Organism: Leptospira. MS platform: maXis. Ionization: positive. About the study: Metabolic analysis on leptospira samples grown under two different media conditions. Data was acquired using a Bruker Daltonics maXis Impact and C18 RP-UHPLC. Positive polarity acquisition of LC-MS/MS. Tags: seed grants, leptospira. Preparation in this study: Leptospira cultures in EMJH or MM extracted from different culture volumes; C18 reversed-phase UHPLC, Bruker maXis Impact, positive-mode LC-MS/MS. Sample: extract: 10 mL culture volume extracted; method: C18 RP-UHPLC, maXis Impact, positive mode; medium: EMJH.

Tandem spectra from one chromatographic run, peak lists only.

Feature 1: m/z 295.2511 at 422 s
strong (>30%): 151.124 93.078 179.158 91.062 105.079 95.093 79.060
medium (5-30%): 163.125 135.128 81.076 121.111 161.147 119.095 147.128 277.239 107.059 107.093 109.110

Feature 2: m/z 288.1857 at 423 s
strong (>30%): 288.186 180.096 183.119
medium (5-30%): 181.100 182.112 198.131 197.125
weak (<5%): 168.096 106.074 196.130 195.110 184.125 167.088 179.080

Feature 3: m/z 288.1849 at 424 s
strong (>30%): 288.186 180.096
medium (5-30%): 183.120 181.101 182.113 197.122 198.130
weak (<5%): 168.098 167.081 195.107 272.157 184.127 166.089 271.144

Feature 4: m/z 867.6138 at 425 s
strong (>30%): 133.097 303.257 89.067 177.127
medium (5-30%): 309.304 323.284 304.261 87.051 131.081 307.290 175.110 221.155 155.083 327.229 239.171 481.305 243.143 525.331

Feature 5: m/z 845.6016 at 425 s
strong (>30%): 133.097 303.257 177.127 89.067 307.288 845.590 309.305
medium (5-30%): 323.283 304.259 87.051 283.199 419.263 321.268 843.564 305.270 175.111 134.100 525.333

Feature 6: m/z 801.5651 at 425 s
strong (>30%): 133.097 303.257 89.066 177.126 307.288
medium (5-30%): 801.564 309.303 304.260 323.284 87.051 184.088 175.112 327.230 331.203 308.292 283.199 221.154 161.146

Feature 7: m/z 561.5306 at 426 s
strong (>30%): 561.532
medium (5-30%): 307.289 543.521 95.093 321.305 109.110 419.425 433.439 449.398 293.271 81.076 525.511 544.522
weak (<5%): 431.419 137.144 435.377 308.291 121.110

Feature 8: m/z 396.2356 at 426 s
strong (>30%): 353.207 335.193 189.022
medium (5-30%): 354.210 175.003 351.191 333.175 181.067 159.997 131.011 203.038 352.208 155.011 283.138 165.013 169.029 157.027 177.000

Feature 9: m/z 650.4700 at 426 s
strong (>30%): 353.206 335.193 334.188
medium (5-30%): 133.097 337.194 351.190 352.202 354.208 89.067 307.290 336.197 257.250 177.129 367.187 351.282 189.020 333.190 339.192

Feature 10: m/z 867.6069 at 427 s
strong (>30%): 133.097 89.067 177.127 303.257
medium (5-30%): 309.303 323.285 155.083 283.199 87.051 134.101 239.170 331.201 221.158 419.262 259.227 305.273 175.113 304.262

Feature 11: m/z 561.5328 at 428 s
strong (>30%): 561.533
medium (5-30%): 307.290 543.521 95.093 321.304 405.406 449.399 419.426 544.523 109.111 133.098 463.419 81.076 293.272 135.129 477.435 279.255 391.389

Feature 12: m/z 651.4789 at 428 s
strong (>30%): 353.206 335.193 133.097 334.189 337.194 89.066 257.247 352.204
medium (5-30%): 351.186 161.146 354.210 307.289 177.128 336.202 369.184 184.089 339.192 189.023

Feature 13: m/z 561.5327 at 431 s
strong (>30%): 561.533
medium (5-30%): 543.519 307.289 321.305 95.093 293.273 419.424 449.399 433.440 405.404 109.109
weak (<5%): 544.520 431.424 121.111 279.255 525.511 431.388 463.417

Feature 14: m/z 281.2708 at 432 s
strong (>30%): 149.035
medium (5-30%): 95.094 81.077 107.095 147.130 83.092 91.062 133.113 121.112 161.147 109.110 105.077 69.075 97.108 119.094 67.058 150.040 208.902

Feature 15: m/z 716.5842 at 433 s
strong (>30%): 575.550 576.554
medium (5-30%): 577.563 133.097 184.089 89.067 177.127 578.566 265.274 309.306 323.284 257.250 305.274 569.362 135.128
weak (<5%): 131.081 87.052 237.242

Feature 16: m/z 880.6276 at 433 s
strong (>30%): 133.098 257.248 89.067 177.128
medium (5-30%): 309.305 329.275 161.147 323.285 87.051 221.158 229.215 258.251 307.290 131.081 155.083 321.270 419.262 175.163

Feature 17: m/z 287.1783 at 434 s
strong (>30%): 180.096
medium (5-30%): 181.102 183.120
weak (<5%): 182.109 168.094 287.176 195.109 197.123 271.146

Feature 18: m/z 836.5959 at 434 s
strong (>30%): 133.097 257.249 89.067 177.127
medium (5-30%): 323.285 161.146 329.275 309.307 87.051 258.251 155.085 307.288 175.163 131.083 221.158 229.215 243.145 283.202

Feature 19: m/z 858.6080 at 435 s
strong (>30%): 133.097 257.248 89.067 177.128 309.305
medium (5-30%): 161.147 329.274 323.285 258.252 131.082 229.213 481.303 87.051 175.111 175.163 155.084 221.157 111.126

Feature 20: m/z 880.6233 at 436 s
strong (>30%): 133.098 257.248 89.067 177.127
medium (5-30%): 323.285 161.146 309.307 329.277 305.274 87.051 258.249 113.069 287.170 155.084 221.158 481.303 229.218 131.081

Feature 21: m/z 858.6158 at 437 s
strong (>30%): 133.097 257.249 89.067 177.128 309.305
medium (5-30%): 161.148 323.287 329.278 258.252 155.083 221.158 87.050 371.258 175.112 283.199 137.071 321.271 229.214

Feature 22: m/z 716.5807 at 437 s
strong (>30%): 575.551 576.556 577.563
medium (5-30%): 133.097 184.089 89.067 177.128 305.274 265.275 95.093 578.565 109.111 87.051
weak (<5%): 280.286 121.111 323.284 525.331 309.307

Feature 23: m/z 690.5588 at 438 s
strong (>30%): 549.533 184.089 550.536 133.097
medium (5-30%): 89.067 177.128 305.274 687.959 551.541 121.112 687.467 309.306 257.248 323.286 481.302 261.247 95.094 569.361

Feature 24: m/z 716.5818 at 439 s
strong (>30%): 575.550 576.553 133.097
medium (5-30%): 577.562 89.066 184.088 177.128 578.571 309.307 265.273 135.128 323.286 237.241 305.274 280.287 87.051 95.094
weak (<5%): 481.301

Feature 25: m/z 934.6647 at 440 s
strong (>30%): 133.097 177.127 89.067 305.274 323.286
medium (5-30%): 309.305 87.051 221.156 331.204 307.289 321.269 324.287 155.084 931.628 327.230 481.303 136.087 525.332

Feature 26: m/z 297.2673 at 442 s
strong (>30%): 183.153 109.110 95.093 153.141 135.127 169.173 81.076
medium (5-30%): 107.094 121.111 79.061 251.260 184.158 97.073 93.078 83.092 91.062 147.129 125.106

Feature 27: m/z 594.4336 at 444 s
strong (>30%): 303.258
medium (5-30%): 133.099 304.262 159.131 89.067 161.146 173.147 105.079 309.306 241.216 177.127 147.129 279.256 131.097
weak (<5%): 155.084 111.054 187.165 305.269

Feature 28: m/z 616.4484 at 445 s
strong (>30%): 303.257 133.099
medium (5-30%): 89.067 177.128 304.261 161.148 159.130 613.387 319.253 87.051 309.304 259.225 305.273 111.055 525.337 481.304 145.114 155.083

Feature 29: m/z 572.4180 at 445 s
strong (>30%): 303.258
medium (5-30%): 304.261 133.099 161.146 159.131 89.067 173.149 105.079 131.096 309.304 241.214 285.247 185.148 177.129 171.131 87.051
weak (<5%): 147.129 155.084

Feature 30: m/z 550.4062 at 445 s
strong (>30%): 303.258
medium (5-30%): 304.262 159.132 161.147 133.099 133.111 89.067 105.080 173.148 185.148 241.216 177.128 199.167 171.132 131.096 309.305 147.129 175.163

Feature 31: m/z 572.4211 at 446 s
strong (>30%): 303.258
medium (5-30%): 133.098 304.262 159.131 105.079 161.147 177.128 173.149 89.067 131.097 309.306 147.129 241.216 117.080 155.084 87.051
weak (<5%): 144.088 305.192

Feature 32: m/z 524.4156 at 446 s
strong (>30%): 184.090
medium (5-30%): 104.116 524.415 185.093 125.011 303.258 341.334
weak (<5%): 86.104 506.406 133.111 159.133 161.146 173.149

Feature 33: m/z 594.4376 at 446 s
strong (>30%): 303.258 133.098 89.067 177.128
medium (5-30%): 279.256 304.262 159.132 161.147 173.148 297.267 105.078 184.089 147.128 87.052 199.165 160.133 259.228 131.081

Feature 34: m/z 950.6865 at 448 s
strong (>30%): 303.259
medium (5-30%): 133.097 304.262 950.686 177.128 89.067 155.084
weak (<5%): 933.658 305.268 934.661 323.287 309.308 287.175 87.052 161.147 329.275 99.053 199.114

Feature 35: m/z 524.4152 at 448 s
strong (>30%): 184.090
medium (5-30%): 104.116 524.415 303.259 133.099 506.403 105.079 133.111 185.095
weak (<5%): 161.147 159.133 309.304 304.263 125.010 89.067 173.150 86.103 341.330

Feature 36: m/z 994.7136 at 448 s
strong (>30%): 303.259 133.098
medium (5-30%): 304.261 177.128 89.067 994.716 309.308 155.085 323.284
weak (<5%): 375.234 287.174 221.160 87.051 99.054 111.054 329.277 175.111 305.271

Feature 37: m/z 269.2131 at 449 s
strong (>30%): 171.095 213.145
medium (5-30%): 227.161 214.149 172.099 226.154 211.130 143.098 269.214 215.159
weak (<5%): 128.073 185.148 198.122 159.094 170.123 212.133 209.151 228.167

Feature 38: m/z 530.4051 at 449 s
strong (>30%): 303.257 133.099
medium (5-30%): 89.067 159.131 304.262 161.146 173.147 105.079 241.219 177.127 185.148 119.095 259.228 147.131 199.164 155.113 131.094 187.162

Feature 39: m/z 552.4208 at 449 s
strong (>30%): 303.258 133.098
medium (5-30%): 184.088 89.067 159.132 304.258 105.079 259.228 161.146 131.096 173.149 147.129 241.211 157.115 187.164 177.126 175.166 119.095

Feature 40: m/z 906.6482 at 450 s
strong (>30%): 303.257 133.098
medium (5-30%): 177.128 304.260 89.067 323.283 309.306 906.651 87.050 305.272
weak (<5%): 161.147 221.157 307.289 329.275 347.287 321.267 213.168 199.152

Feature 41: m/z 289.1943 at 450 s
strong (>30%): 198.132
medium (5-30%): 197.124 289.193 183.119 180.096 182.112 199.135
weak (<5%): 181.103 106.074 184.124 168.095 287.180

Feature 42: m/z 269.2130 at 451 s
strong (>30%): 171.095 213.146
medium (5-30%): 227.162 226.154 214.152 211.131 172.096 215.162 185.150 159.094 128.073
weak (<5%): 143.097 173.110

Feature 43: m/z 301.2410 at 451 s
strong (>30%): 133.113
medium (5-30%): 131.096 173.147 147.130 109.110 180.095 134.116 185.150 159.131 105.078 212.150 198.130 132.101
weak (<5%): 117.080 143.098 157.113 255.234 135.130

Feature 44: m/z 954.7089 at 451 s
strong (>30%): 303.258 133.097
medium (5-30%): 304.261 177.127 89.067 954.708 307.290 305.271 323.285
weak (<5%): 175.111 309.305 221.158 329.275 937.685 161.146 321.270 285.244 131.083

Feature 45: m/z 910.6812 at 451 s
strong (>30%): 303.257
medium (5-30%): 133.097 304.261 177.127 89.067 910.679 305.267
weak (<5%): 329.276 307.289 893.659 161.146 323.283 285.246 87.051 309.304 221.157 347.288 134.101

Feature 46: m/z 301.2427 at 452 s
strong (>30%): 133.113
medium (5-30%): 180.096 173.148 131.097 147.130 134.116 159.131 105.079 109.110 117.080 185.149 143.097 194.113 181.105
weak (<5%): 255.230 119.095 110.114 197.136

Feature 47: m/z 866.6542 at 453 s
strong (>30%): 303.258 133.097
medium (5-30%): 304.261 177.128 89.067 866.653 307.290 309.305 305.272
weak (<5%): 161.146 329.274 323.285 175.111 87.051 131.081 134.101 155.085 849.629

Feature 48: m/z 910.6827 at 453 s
strong (>30%): 303.259 133.097 177.128
medium (5-30%): 89.067 304.261 307.289 309.305 910.685 323.288 305.272 87.050 261.243 221.158 287.176 155.084 213.169 175.112 308.293

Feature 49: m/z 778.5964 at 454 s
strong (>30%): 303.259 133.098
medium (5-30%): 304.263 89.067 177.128 307.291 778.596 309.304 305.271 161.146
weak (<5%): 323.286 184.090 329.275 87.052 283.197 155.085 776.639 257.246

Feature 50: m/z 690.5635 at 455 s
strong (>30%): 549.535 303.258 184.089 133.098 550.538
medium (5-30%): 89.067 304.261 177.128 307.291 551.541 688.580 161.145 309.305 237.243 671.553 221.158 257.270
weak (<5%): 95.094

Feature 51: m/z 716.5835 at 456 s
strong (>30%): 575.552 576.556
medium (5-30%): 577.565 184.089 133.098 578.569 309.305 89.067 177.127 307.291 265.277
weak (<5%): 237.242 280.286 135.129 97.109 339.319 121.111 95.093

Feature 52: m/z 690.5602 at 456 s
strong (>30%): 549.535 184.089 303.259 550.539 133.097
medium (5-30%): 89.067 309.306 177.129 307.290 304.263 551.543
weak (<5%): 323.288 237.243 95.093 109.112 185.095 134.100 161.146

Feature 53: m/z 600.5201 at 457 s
strong (>30%): 303.259 133.097 177.130 89.067 299.287 309.307
medium (5-30%): 304.263 161.146 221.161 525.336 300.287 87.053 307.291 310.313 305.272 85.108 583.495 305.188

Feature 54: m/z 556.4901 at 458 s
strong (>30%): 303.259 133.098 89.068 177.128
medium (5-30%): 309.307 184.091 161.146 539.460 85.109 304.260 134.100 371.260 257.272 169.207 259.232 213.239 540.460 283.204

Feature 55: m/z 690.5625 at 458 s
strong (>30%): 549.536 184.090 550.540
medium (5-30%): 133.098 89.067 307.292 309.307 177.128 303.259 551.545 185.094
weak (<5%): 239.258 109.110 525.334 95.095 237.243 135.128 310.308

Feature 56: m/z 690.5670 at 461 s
strong (>30%): 549.535 184.090 550.538
medium (5-30%): 133.097 309.305 89.067 551.544 307.292 177.128 237.243 239.258 185.092
weak (<5%): 109.111 135.129 121.111 311.284 123.129 282.304

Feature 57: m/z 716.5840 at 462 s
strong (>30%): 575.554 576.557
medium (5-30%): 577.569 133.098 184.090 309.308 578.570 265.277 135.129 177.129 280.289
weak (<5%): 307.291 89.067 121.111 95.094 109.112 237.242 81.077

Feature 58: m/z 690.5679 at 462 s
strong (>30%): 549.536 184.090 550.540
medium (5-30%): 133.098 309.307 89.067 307.292 551.541 239.259 237.244 177.129
weak (<5%): 121.111 185.094 313.304 87.051 95.094 109.112 310.309

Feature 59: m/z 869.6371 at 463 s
strong (>30%): 133.098 307.291 309.306 177.129 89.068
medium (5-30%): 323.288 867.581 303.260 310.310 308.296 87.052 569.363 199.151 134.101 525.332 331.204 155.086 131.082

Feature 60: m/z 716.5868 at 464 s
strong (>30%): 575.554 576.558
medium (5-30%): 577.568 184.090 309.307 133.098 578.573 265.278 307.293 89.069 280.290
weak (<5%): 135.129 177.128 95.094 237.242 339.322 121.112 123.129

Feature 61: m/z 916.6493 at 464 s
strong (>30%): 133.098 309.307 307.291 177.129 89.068
medium (5-30%): 323.288 525.335 308.295 221.161 87.051 310.310 916.648 393.244 913.617 331.204 199.151 245.248 437.274

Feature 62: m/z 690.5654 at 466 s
strong (>30%): 549.535 184.090 550.539
medium (5-30%): 309.308 133.097 89.068 177.129 551.543 310.309 185.093
weak (<5%): 237.243 135.129 282.305 95.094 239.259 437.271 569.364 525.333

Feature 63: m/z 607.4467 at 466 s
strong (>30%): 257.250 133.099 161.148 309.305
medium (5-30%): 89.067 258.252 329.278 177.130 306.155 105.080 87.052 604.465 111.127 155.085 375.193 99.054 119.098 175.112

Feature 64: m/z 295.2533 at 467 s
strong (>30%): 295.253 277.241 151.125
medium (5-30%): 95.094 109.111 139.124 81.077 135.128 107.095 123.091 147.129 121.113 93.079 137.109 123.128 137.145 149.146 165.143

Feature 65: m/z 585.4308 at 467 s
strong (>30%): 257.249 161.146 133.098 309.307 89.068
medium (5-30%): 177.128 258.255 119.096 105.079 175.162 481.307 283.288 229.217 329.272 111.126 87.052 135.129 111.055

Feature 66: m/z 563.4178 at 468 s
strong (>30%): 257.250 161.147 133.098
medium (5-30%): 89.067 329.276 258.255 105.079 177.128 87.052 309.308 123.127 229.217 111.126 305.182 155.083 135.130 144.093 147.131

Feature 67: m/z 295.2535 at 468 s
strong (>30%): 295.254 151.126 277.242 139.124 95.094
medium (5-30%): 107.095 121.112 81.077 135.129 109.110 123.092 93.078 123.129 109.076 147.131 137.108 133.112 149.146

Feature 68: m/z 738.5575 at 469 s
strong (>30%): 309.307 133.098 89.067 177.129
medium (5-30%): 310.311 307.291 601.571 184.090 525.332 569.364 131.081 481.308 155.084 323.286 111.055 87.052 613.389 164.022

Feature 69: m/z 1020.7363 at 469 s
strong (>30%): 329.277 257.250 1020.734 133.098
medium (5-30%): 309.308 330.281 177.128 161.147 89.068 258.254 229.215 719.470 323.287
weak (<5%): 221.159 283.290 1003.703 87.052 155.085

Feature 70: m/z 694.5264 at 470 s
strong (>30%): 309.308 550.541 133.098 89.068
medium (5-30%): 551.545 310.311 177.129 549.538 184.091 111.054 87.053 155.085 265.278 569.368 481.306 437.273 95.096 393.248

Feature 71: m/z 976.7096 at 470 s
strong (>30%): 329.278 257.251 133.098 976.707 309.307
medium (5-30%): 330.282 177.129 161.147 258.254 89.067 675.437 310.311 959.681 221.160 87.052 323.289 305.277 229.216

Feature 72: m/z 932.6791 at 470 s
strong (>30%): 329.279 257.251 133.098 932.678 309.308
medium (5-30%): 330.281 177.129 161.148 258.255 89.068 631.409 229.216 323.286 87.051 221.159 155.086 310.312
weak (<5%): 307.291

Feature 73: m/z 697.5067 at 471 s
strong (>30%): 309.308 133.099
medium (5-30%): 89.067 184.091 310.311 177.129 111.054 155.084 437.277 87.051 481.309 695.484 175.114 265.277 308.324 525.336 131.084 113.070

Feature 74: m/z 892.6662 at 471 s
strong (>30%): 329.278 309.308 257.251 133.098 330.282 89.068
medium (5-30%): 177.129 258.254 892.677 310.311 889.645 161.147 307.292 888.652 323.289 890.650 229.217 87.052
